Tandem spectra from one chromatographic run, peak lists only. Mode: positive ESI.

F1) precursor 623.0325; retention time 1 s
623.032 999
559.016 37
558.015 271
541.007 93
540.003 793
477.984 281
475.989 154
457.978 54
455.980 150
415.964 111
413.968 111
393.961 150
373.952 36
351.949 77
331.939 78
289.927 46

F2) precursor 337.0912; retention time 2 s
337.091 117
292.968 250
274.957 75
257.960 68
217.962 87
216.965 72
215.960 999
200.935 75
198.958 70
197.947 909
196.971 55
194.970 54
179.935 210
176.963 58
155.949 238
152.973 64
137.933 164
134.960 77
119.922 137
116.945 125
101.906 378
98.931 98

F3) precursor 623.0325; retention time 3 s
623.032 999
559.015 35
558.014 267
541.005 83
540.002 713
477.984 279
475.988 149
457.975 36
455.982 125
415.965 99
413.968 82
393.962 123
351.947 50
331.940 67
329.942 38
289.926 41

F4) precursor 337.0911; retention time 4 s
337.090 99
292.969 209
275.969 43
274.958 87
252.950 61
217.952 70
216.965 57
215.961 999
212.985 44
198.955 106
197.948 504
196.973 67
194.970 76
179.936 174
155.950 160
152.976 56
137.936 96
134.959 74
119.922 167
116.946 127
101.907 263
98.931 101

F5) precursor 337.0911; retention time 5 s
337.090 118
294.934 40
292.970 143
275.964 65
274.961 79
257.957 53
216.962 77
215.961 999
212.984 47
198.954 79
197.948 557
194.972 121
179.934 255
178.959 43
155.948 103
152.974 47
137.936 113
134.961 64
119.921 244
116.946 76
101.906 351
98.932 149

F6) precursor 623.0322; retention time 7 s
623.031 999
558.014 256
541.005 92
540.003 719
478.978 36
477.983 266
475.989 148
457.975 39
455.981 122
415.964 85
413.968 100
393.961 137
353.944 34
351.948 65
331.939 66
289.926 44

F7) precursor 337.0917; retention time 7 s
337.096 78
294.966 40
292.968 167
275.969 55
274.957 43
217.956 47
216.970 55
215.961 999
214.983 66
212.988 42
200.990 42
198.955 37
197.947 613
179.935 131
176.960 50
155.949 55
152.974 70
137.933 71
119.921 150
116.946 45
101.907 279
98.932 78

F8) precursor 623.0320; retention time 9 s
623.031 999
558.015 236
541.006 96
540.003 723
478.980 35
477.984 256
475.988 142
457.978 41
455.979 142
415.963 106
413.967 97
393.961 131
351.948 49
331.939 74
289.925 45

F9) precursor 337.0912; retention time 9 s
337.094 166
292.970 185
275.970 51
217.965 48
215.960 999
215.036 47
212.985 42
200.991 47
200.930 42
198.961 70
197.948 662
194.970 40
179.935 184
176.961 49
155.947 50
152.974 57
137.935 139
134.962 48
119.921 122
116.945 91
101.907 288
98.932 135

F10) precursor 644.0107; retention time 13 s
644.008 449
602.025 144
600.894 114
522.981 200
503.991 194
502.989 127
500.929 160
499.938 146
443.014 112
422.964 127
418.974 166
405.032 141
404.037 137
403.032 223
400.968 115
398.968 214
321.016 156
303.000 156
263.009 440
262.012 503
261.011 999
243.000 114

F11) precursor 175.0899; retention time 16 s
175.091 93
136.993 200
135.966 49
130.062 318
120.982 54
118.980 237
117.951 49
116.032 95
100.965 51
98.017 54
80.898 83
70.014 999
67.997 51

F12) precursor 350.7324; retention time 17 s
284.035 75
273.996 136
267.964 192
265.010 123
264.011 217
263.011 153
261.011 180
255.031 178
246.994 75
238.960 87
238.044 90
237.059 319
220.993 90
220.000 75
218.997 358
173.982 195
162.018 86
119.963 85
100.961 77
96.878 133
82.897 330
80.900 999

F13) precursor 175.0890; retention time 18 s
175.088 154
158.061 65
136.994 131
130.060 261
118.980 148
116.032 178
112.046 36
100.964 42
98.020 34
80.898 33
71.019 41
70.014 999

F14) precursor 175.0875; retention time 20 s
157.933 56
137.996 107
136.993 492
135.965 37
130.060 240
119.981 101
118.979 478
118.047 122
116.948 46
116.030 173
110.964 41
100.965 171
100.032 39
99.000 33
98.015 46
97.030 41
83.981 40
72.030 420
71.017 58
70.014 999

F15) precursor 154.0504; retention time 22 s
152.023 408
135.997 110
134.993 999
134.010 80
129.010 32
128.009 109
110.996 62
110.030 46
109.993 627
109.010 86
106.992 105
93.965 23
92.962 94
83.009 22
81.995 44
79.976 42

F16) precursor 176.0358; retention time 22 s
176.035 58
163.963 32
158.059 34
138.995 31
136.991 166
134.959 56
130.060 202
129.067 39
118.979 168
118.047 175
116.030 150
112.045 65
100.963 93
98.931 44
73.031 49
72.030 999
71.013 29
70.014 676

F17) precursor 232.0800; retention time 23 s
232.079 236
225.011 101
210.020 106
204.082 385
188.068 157
186.070 263
176.034 126
154.050 210
152.036 343
136.993 574
129.065 110
127.049 161
120.976 104
118.979 345
116.945 108
109.982 143
100.962 548
99.049 155
87.994 100
87.053 105
86.050 999
83.997 99

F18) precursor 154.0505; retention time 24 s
152.023 445
136.998 39
135.994 134
134.994 999
134.011 102
129.011 33
128.008 260
120.044 31
110.997 71
110.030 141
109.994 585
109.008 49
106.991 38
97.990 31
92.999 30
92.962 88
90.902 35
83.011 41
81.992 45
79.976 79
72.888 40

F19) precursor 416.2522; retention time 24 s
323.172 66
322.175 101
321.173 409
305.160 163
304.163 273
303.161 999
287.145 52
286.139 80
285.149 277
277.162 36
276.166 64
275.163 250
273.148 31
258.136 42
257.152 40
239.138 24
208.078 57
207.094 31
191.050 33
190.065 73
172.052 70
86.050 76

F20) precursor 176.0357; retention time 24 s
176.036 82
163.965 47
136.994 80
130.061 264
130.030 45
129.065 34
118.979 77
118.046 108
116.946 48
116.030 118
100.963 115
98.930 73
72.030 999
71.018 45
70.014 832

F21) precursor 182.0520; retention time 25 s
160.012 37
147.011 102
142.000 60
137.995 78
137.042 85
136.993 716
136.039 768
124.009 42
123.005 426
120.013 43
119.981 55
119.009 528
118.979 635
118.026 76
110.961 38
109.023 46
107.007 129
105.002 55
100.965 244
95.004 415
92.012 89
91.008 999

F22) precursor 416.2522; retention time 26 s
323.172 75
322.175 120
321.173 460
305.159 197
304.163 289
303.161 999
287.145 59
286.135 85
285.149 296
277.163 43
276.167 57
275.164 254
258.135 64
257.151 52
208.077 43
190.065 81
189.059 61
172.051 109
155.047 45
129.065 41
127.048 58
86.050 92

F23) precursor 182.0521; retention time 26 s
160.013 53
147.010 32
141.999 70
137.994 61
137.043 40
136.993 999
136.039 484
124.008 37
123.005 220
120.016 32
119.981 104
119.009 367
118.979 920
118.025 75
110.962 49
107.007 119
105.001 28
101.967 34
100.965 297
95.004 261
92.012 38
91.008 577

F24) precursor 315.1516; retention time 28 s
271.058 33
245.111 25
244.109 136
227.081 39
226.095 40
188.083 85
187.080 999
186.062 22
185.064 23
155.048 230
149.026 33
141.067 22
136.039 48
132.065 73
129.064 29
129.029 48
127.048 366
102.011 23
101.027 48
86.049 75
84.033 38
70.014 270

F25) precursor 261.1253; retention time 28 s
194.992 42
179.010 225
160.997 107
152.972 59
148.026 173
137.995 63
136.993 561
136.040 42
134.960 119
132.064 195
130.012 281
129.064 67
119.981 66
118.979 449
116.946 156
110.029 40
102.012 38
100.965 128
98.932 126
86.050 999
84.033 157
83.997 89

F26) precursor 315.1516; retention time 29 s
273.075 71
255.061 41
244.108 145
227.079 36
188.082 74
187.080 999
178.994 35
155.049 255
149.027 62
143.082 62
136.040 36
129.065 56
129.029 54
128.052 41
127.048 407
104.991 38
102.011 41
101.028 56
86.049 57
84.033 44
72.030 35
70.014 267

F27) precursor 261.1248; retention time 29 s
185.064 49
179.010 282
160.998 132
152.975 57
148.026 156
147.042 48
137.995 104
136.993 463
136.039 64
134.960 175
130.013 228
118.979 475
116.945 148
102.012 136
100.964 146
98.931 213
87.053 62
86.049 999
84.033 200
83.997 171
70.015 87
69.019 59

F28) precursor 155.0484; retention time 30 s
155.048 999
153.029 42
150.936 104
142.920 37
132.922 69
130.027 42
128.050 36
127.049 278
125.031 44
119.018 30
110.029 81
108.916 60
99.047 92
90.902 99
84.992 70
83.014 48
82.017 375
78.972 466
72.887 135
70.014 574
67.997 29
63.945 56

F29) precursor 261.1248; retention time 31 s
194.990 89
179.010 166
160.997 140
152.974 121
148.025 124
136.994 504
136.040 105
134.958 189
130.013 154
129.065 83
119.980 76
118.980 348
116.947 223
110.028 121
102.012 106
100.965 117
98.931 350
87.052 71
86.049 999
84.034 136
83.997 75
69.019 61

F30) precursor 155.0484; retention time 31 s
155.048 999
153.033 45
150.931 57
142.917 43
132.982 24
132.921 84
128.050 30
127.049 283
110.030 90
108.916 40
100.898 30
99.048 112
98.016 98
90.902 90
88.922 46
84.992 102
83.014 42
82.016 343
78.973 362
72.886 74
70.014 523
63.945 60

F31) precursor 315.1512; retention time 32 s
273.075 329
244.108 177
197.006 152
187.079 968
187.043 156
178.992 187
171.082 200
155.048 361
149.026 272
147.042 177
143.083 999
136.039 175
134.960 137
129.064 235
127.049 402
116.945 197
102.012 158
98.931 203
86.049 266
84.033 158
72.030 409
70.014 351

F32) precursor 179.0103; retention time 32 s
169.985 65
163.966 102
152.974 107
138.991 114
136.994 397
136.040 229
134.960 81
123.005 145
120.942 64
119.009 636
118.979 260
118.026 112
116.944 135
110.031 87
107.006 67
100.961 441
100.070 64
98.933 263
95.005 115
91.009 999
84.034 252
70.014 78

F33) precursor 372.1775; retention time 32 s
289.055 158
287.038 113
271.044 97
244.108 448
226.096 276
187.079 188
171.081 116
169.068 263
156.051 229
155.048 975
147.043 282
143.081 162
141.067 411
129.065 297
129.029 193
128.051 128
127.049 999
116.947 105
86.049 172
84.033 203
83.997 115
70.014 391

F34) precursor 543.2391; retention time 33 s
543.243 56
415.178 94
414.190 109
358.169 175
357.165 916
286.124 53
268.110 67
245.106 75
244.108 475
226.096 70
188.083 98
187.080 999
187.043 74
173.061 169
171.046 239
159.044 70
155.048 219
143.045 77
141.031 58
127.049 114
86.013 70
70.014 67

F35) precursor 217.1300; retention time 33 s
181.978 68
174.024 206
173.956 153
168.948 275
155.048 104
152.975 275
150.935 838
136.992 99
134.960 704
132.921 574
129.958 67
129.064 93
118.979 65
116.946 784
116.030 308
98.932 989
90.903 77
86.050 246
84.032 259
83.996 81
72.030 999
70.013 290

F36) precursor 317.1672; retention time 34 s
273.075 154
256.109 75
255.062 85
197.008 114
187.080 134
187.044 97
178.993 136
171.083 131
155.048 90
149.025 184
147.042 265
144.086 107
143.084 999
130.013 104
129.063 108
127.048 78
104.990 125
90.009 109
86.050 205
84.034 107
83.997 76
72.029 304

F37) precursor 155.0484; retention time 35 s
155.048 999
153.033 74
150.935 226
132.919 88
128.055 33
127.048 436
110.029 70
108.918 36
99.047 135
98.930 64
98.016 66
93.001 48
90.901 244
84.993 78
83.021 57
82.017 482
80.001 40
78.972 492
72.885 50
71.018 39
70.014 485
63.946 82

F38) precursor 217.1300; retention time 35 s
168.948 166
155.942 91
155.048 72
152.974 377
151.939 66
150.935 999
136.995 107
134.960 675
132.921 526
132.065 78
129.064 80
118.978 122
118.045 59
116.946 598
116.030 382
108.917 65
98.932 850
90.902 190
86.050 484
84.033 258
72.031 845
70.013 174

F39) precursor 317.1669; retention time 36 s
273.075 48
256.109 40
197.003 51
187.079 53
187.044 46
178.994 46
171.083 123
149.025 168
147.041 232
144.087 95
143.083 999
130.012 120
129.066 100
104.991 72
102.012 68
101.027 73
90.008 86
86.049 79
84.034 63
83.997 80
72.030 309
70.013 40

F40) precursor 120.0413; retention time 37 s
120.041 155
118.026 130
105.003 149
104.015 80
103.012 999
102.004 209
95.005 100
93.012 47
92.010 24
91.008 468
80.991 24
77.994 28
76.989 105

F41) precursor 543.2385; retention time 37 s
543.242 41
415.175 67
358.168 146
357.165 851
318.115 46
286.122 48
268.110 51
244.108 377
226.095 40
189.059 227
188.082 71
187.079 999
187.043 54
173.062 74
171.046 223
159.044 90
155.048 168
143.047 76
141.030 38
127.048 82
86.013 63
70.014 54

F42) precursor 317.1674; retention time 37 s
187.080 68
171.082 98
166.055 304
159.046 70
157.064 64
152.023 186
149.026 270
147.042 305
144.086 95
143.083 999
130.013 135
129.063 124
121.045 63
120.041 663
110.030 120
102.012 78
90.009 180
86.050 291
84.032 84
83.997 124
72.030 412
70.014 92

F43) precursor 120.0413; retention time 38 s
120.040 121
118.024 100
105.002 208
104.014 103
103.011 999
102.002 70
95.005 126
92.011 37
91.009 332
80.986 40
76.989 65

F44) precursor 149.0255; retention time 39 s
149.026 28
105.002 169
104.015 54
103.012 999
95.004 95
93.023 53
91.008 79
84.033 47
83.995 36
79.005 198
76.990 80

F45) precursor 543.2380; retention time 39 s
543.243 52
415.175 80
394.171 67
358.168 208
357.165 880
318.113 70
268.110 60
244.108 386
210.025 56
189.059 230
188.083 94
187.080 999
187.043 56
173.061 65
171.046 204
166.055 84
159.043 75
155.049 147
143.047 57
127.049 91
120.041 74
86.013 67

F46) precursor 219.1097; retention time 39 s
197.006 154
181.980 151
178.993 135
175.057 79
173.098 80
163.967 108
159.029 48
158.029 280
157.044 143
154.988 64
152.974 393
136.994 170
134.960 470
132.064 123
132.008 404
130.026 215
118.979 270
116.946 478
100.965 130
98.931 999
86.050 448
72.030 203

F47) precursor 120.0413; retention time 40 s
120.041 114
118.024 92
117.017 26
106.005 43
105.002 237
104.015 63
103.011 999
102.003 110
95.004 152
93.025 45
92.012 71
91.008 521
80.985 22
77.995 21
76.989 168

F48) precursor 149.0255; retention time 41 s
149.025 39
118.026 40
109.998 44
107.007 41
105.001 210
104.958 34
104.016 133
103.011 999
102.001 93
96.008 36
95.005 123
93.025 82
91.007 43
84.034 56
80.008 32
79.005 58
76.990 52

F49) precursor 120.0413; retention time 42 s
120.041 151
118.024 112
105.003 255
104.014 130
103.011 999
102.003 133
95.005 125
93.023 42
93.013 35
91.008 443
80.984 34
76.989 90

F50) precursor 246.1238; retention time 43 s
167.058 21
166.055 139
149.026 20
141.067 44
131.012 29
121.045 118
120.041 999
113.066 26
109.982 31
107.007 24
103.011 110

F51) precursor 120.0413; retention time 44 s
120.043 116
118.027 61
117.015 23
105.002 219
104.014 151
103.011 999
102.004 50
95.004 166
93.025 62
92.009 55
91.009 524
80.983 45
77.995 25
76.989 99

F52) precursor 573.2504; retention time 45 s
388.181 168
387.178 999
369.168 65
359.144 76
302.118 147
286.122 38
284.107 69
275.123 39
274.121 220
268.110 38
256.109 103
245.094 93
227.078 38
218.098 84
217.094 805
187.043 84
171.045 212
159.043 64
155.049 228
143.047 51
127.048 101
70.014 39

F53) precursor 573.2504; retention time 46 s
388.181 210
387.177 999
369.166 64
359.147 55
302.119 135
284.106 76
274.122 276
268.111 47
256.110 102
245.091 89
227.080 53
218.097 72
217.094 892
189.060 60
187.044 85
171.045 182
159.044 51
155.049 225
143.046 68
127.048 71
86.013 47
70.014 68

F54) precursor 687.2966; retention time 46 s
687.298 554
616.259 74
561.238 68
560.236 259
559.234 999
541.224 56
533.218 54
525.227 169
501.223 58
463.178 51
462.178 201
454.187 85
397.164 127
396.177 52
357.165 50
339.154 48
300.104 109
268.109 92
226.096 133
155.048 189
127.048 169
70.014 65

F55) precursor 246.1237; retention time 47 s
167.058 26
166.056 159
149.025 21
143.083 38
141.066 80
136.994 30
131.012 36
121.045 124
120.041 999
118.979 28
113.067 50
109.982 43
107.007 28
103.011 126
97.980 20
86.050 97

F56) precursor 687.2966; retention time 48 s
687.297 466
669.285 46
616.260 58
612.262 64
561.239 50
560.236 258
559.234 999
541.223 77
525.225 140
501.226 52
463.181 48
462.178 185
454.187 87
397.163 135
396.178 47
300.104 120
268.111 58
226.095 106
171.046 42
155.048 150
127.048 152
70.015 62

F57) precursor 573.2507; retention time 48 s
388.181 221
387.179 999
369.165 57
359.144 64
357.164 66
302.119 100
286.122 47
284.107 75
274.121 250
268.113 52
256.109 101
245.091 52
227.079 51
218.096 96
217.094 848
199.080 46
187.043 108
171.046 217
159.044 107
155.048 207
143.047 72
127.048 110

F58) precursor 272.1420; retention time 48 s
225.065 63
215.115 513
191.942 98
173.062 280
171.045 124
169.104 63
159.048 124
155.050 408
150.935 190
148.937 72
143.045 222
141.030 124
132.921 75
127.048 999
116.030 474
110.031 94
102.010 150
86.049 71
86.013 317
84.034 232
83.997 122
70.014 672

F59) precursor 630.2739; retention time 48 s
502.224 65
501.228 136
445.206 239
444.203 999
426.189 86
369.166 98
359.145 129
351.154 90
331.148 170
313.136 53
302.120 204
284.106 125
275.124 58
274.121 422
256.109 108
227.079 69
199.081 96
187.043 71
171.082 60
171.047 177
159.044 54
155.049 175

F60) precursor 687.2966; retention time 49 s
687.298 484
616.258 81
612.260 52
561.240 61
560.238 218
559.234 999
541.222 67
526.229 55
525.228 150
501.226 76
462.177 214
454.187 92
397.162 138
339.154 57
300.104 117
268.111 86
226.095 114
211.082 49
171.045 71
155.048 175
127.048 176
70.014 67

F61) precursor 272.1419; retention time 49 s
225.064 82
215.114 569
209.955 66
173.061 332
171.045 67
159.045 141
155.084 72
155.049 256
150.936 160
143.046 254
141.030 64
129.064 97
128.049 99
127.049 999
116.030 421
114.014 96
102.012 178
86.014 217
84.033 134
83.997 124
72.031 89
70.014 935

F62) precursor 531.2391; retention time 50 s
345.164 128
345.130 57
327.116 61
301.135 94
288.101 47
270.089 67
256.109 68
245.111 65
244.108 516
226.094 81
212.079 49
189.058 60
188.082 105
187.080 999
187.043 203
169.065 69
159.045 187
155.048 272
141.067 56
141.031 113
127.049 187
70.014 50

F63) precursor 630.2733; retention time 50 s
630.274 52
501.227 164
445.207 189
444.203 999
426.194 75
369.165 85
359.145 82
351.157 90
331.148 209
313.136 58
302.119 193
284.107 71
275.124 60
274.122 501
256.110 67
199.081 105
187.043 75
171.083 60
171.046 167
159.044 59
155.049 109
127.048 51

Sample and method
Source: Paenibacillus peoriae
MS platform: impact HD
Medium: DSMZ medium 514
Extract: water
Strain: DSM 8320
Setting: growth temperature 28 C
Study: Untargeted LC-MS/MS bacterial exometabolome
